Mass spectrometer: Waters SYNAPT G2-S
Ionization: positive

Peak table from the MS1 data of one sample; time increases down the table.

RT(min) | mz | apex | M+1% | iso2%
11.07 | 191.030 | 1.9e2 | - | -
11.13 | 111.092 | 1.1e3 | - | -
11.13 | 514.872 | 8.4e2 | - | -
11.13 | 301.140 | 4.5e2 | - | -
11.13 | 377.211 | 4.1e2 | - | -
11.13 | 167.118 | 3.2e2 | - | -
11.13 | 426.823 | 3.0e2 | - | -
11.13 | 246.103 | 2.2e2 | - | -
11.13 | 493.227 | 2.1e2 | - | -
11.13 | 149.024 | 2.0e2 | - | -
11.13 | 126.092 | 1.7e2 | - | -
11.20 | 317.120 | 2.7e3 | - | -
11.20 | 176.118 | 7.3e2 | - | -
11.20 | 734.807 | 4.9e2 | - | -
11.20 | 165.139 | 3.9e2 | - | -
11.26 | 782.725 | 3.9e2 | - | -
11.26 | 244.924 | 3.6e2 | - | -
11.26 | 251.047 | 2.8e2 | - | -
11.26 | 437.208 | 2.6e2 | - | -
11.26 | 370.868 | 2.6e2 | - | -
11.26 | 359.200 | 2.5e2 | - | -
11.26 | 168.137 | 2.4e2 | - | -
11.34 | 261.131 | 9.2e2 | - | -
11.34 | 331.208 | 6.1e2 | - | -
11.34 | 461.141 | 3.5e2 | - | -
11.34 | 505.167 | 3.5e2 | - | -
11.34 | 192.150 | 2.9e2 | - | -
11.40 | 233.078 | 9.1e2 | - | -
11.40 | 750.780 | 5.9e2 | - | -
11.40 | 245.136 | 4.1e2 | - | -
11.40 | 159.099 | 3.2e2 | - | -
11.40 | 373.220 | 3.0e2 | - | -
11.40 | 200.864 | 2.7e2 | - | -
11.40 | 724.780 | 2.2e2 | - | -
11.40 | 164.107 | 2.1e2 | - | -
11.40 | 313.212 | 2.0e2 | - | -
11.45 | 123.092 | 1.7e3 | - | -
11.45 | 289.126 | 7.1e2 | - | -
11.45 | 258.279 | 4.3e2 | - | -
11.45 | 426.828 | 4.0e2 | - | -
11.45 | 174.103 | 3.5e2 | - | -
11.45 | 672.765 | 3.3e2 | - | -
11.45 | 550.623 | 2.9e2 | - | -
11.45 | 352.896 | 2.7e2 | - | -
11.45 | 164.144 | 2.4e2 | - | -
11.45 | 604.778 | 2.0e2 | - | -
11.53 | 141.102 | 3.0e2 | - | -
11.53 | 718.828 | 2.5e2 | - | -
11.53 | 725.296 | 2.5e2 | - | -
11.53 | 178.159 | 2.3e2 | - | -
11.53 | 363.104 | 2.3e2 | - | -
11.59 | 174.128 | 1.3e3 | - | -
11.59 | 485.301 | 6.0e2 | - | -
11.59 | 376.217 | 5.5e2 | - | -
11.59 | 557.089 | 4.9e2 | - | -
11.59 | 220.110 | 4.4e2 | - | -
11.59 | 138.092 | 4.0e2 | - | -
11.59 | 469.328 | 3.7e2 | - | -
11.59 | 412.847 | 3.0e2 | - | -
11.59 | 204.126 | 2.4e2 | - | -
11.59 | 714.749 | 1.8e2 | - | -
11.67 | 382.315 | 7.7e2 | 24 | -
11.67 | 150.128 | 4.3e2 | - | -
11.67 | 229.105 | 3.8e2 | - | -
11.67 | 302.079 | 3.1e2 | - | -
11.67 | 172.152 | 3.0e2 | - | -
11.67 | 241.177 | 2.9e2 | - | -
11.67 | 141.067 | 2.7e2 | - | -
11.67 | 214.112 | 2.7e2 | - | -
11.73 | 357.146 | 8.0e2 | - | -
11.73 | 354.280 | 4.9e2 | - | -
11.73 | 153.114 | 4.5e2 | - | -
11.73 | 593.220 | 3.8e2 | - | -
11.73 | 435.165 | 2.9e2 | - | -
11.73 | 366.142 | 2.6e2 | - | -
11.73 | 792.768 | 2.5e2 | - | -
11.73 | 705.509 | 2.3e2 | - | -
11.80 | 164.119 | 6.0e2 | - | -
11.80 | 151.087 | 4.5e2 | - | -
11.80 | 201.112 | 3.5e2 | - | -
11.80 | 371.126 | 3.0e2 | - | -
11.80 | 355.151 | 2.8e2 | - | -
11.80 | 637.248 | 2.7e2 | - | -
11.80 | 329.190 | 2.6e2 | - | -
11.80 | 448.884 | 2.6e2 | - | -
11.80 | 302.926 | 2.0e2 | - | -
11.86 | 179.064 | 1.3e3 | - | -
11.86 | 779.148 | 1.3e3 | - | -
11.86 | 333.094 | 1.3e3 | - | -
11.86 | 780.149 | 1.1e3 | - | -
11.86 | 766.755 | 4.4e2 | - | -
11.86 | 414.216 | 3.3e2 | - | -
11.86 | 290.846 | 2.9e2 | - | -
11.86 | 191.092 | 2.8e2 | - | -
11.86 | 327.230 | 2.7e2 | - | -
11.86 | 400.216 | 2.2e2 | - | -
11.86 | 325.270 | 2.2e2 | - | -
11.92 | 377.120 | 1.3e3 | - | -
11.92 | 781.151 | 8.9e2 | 51 | -
11.92 | 373.120 | 6.5e2 | - | -
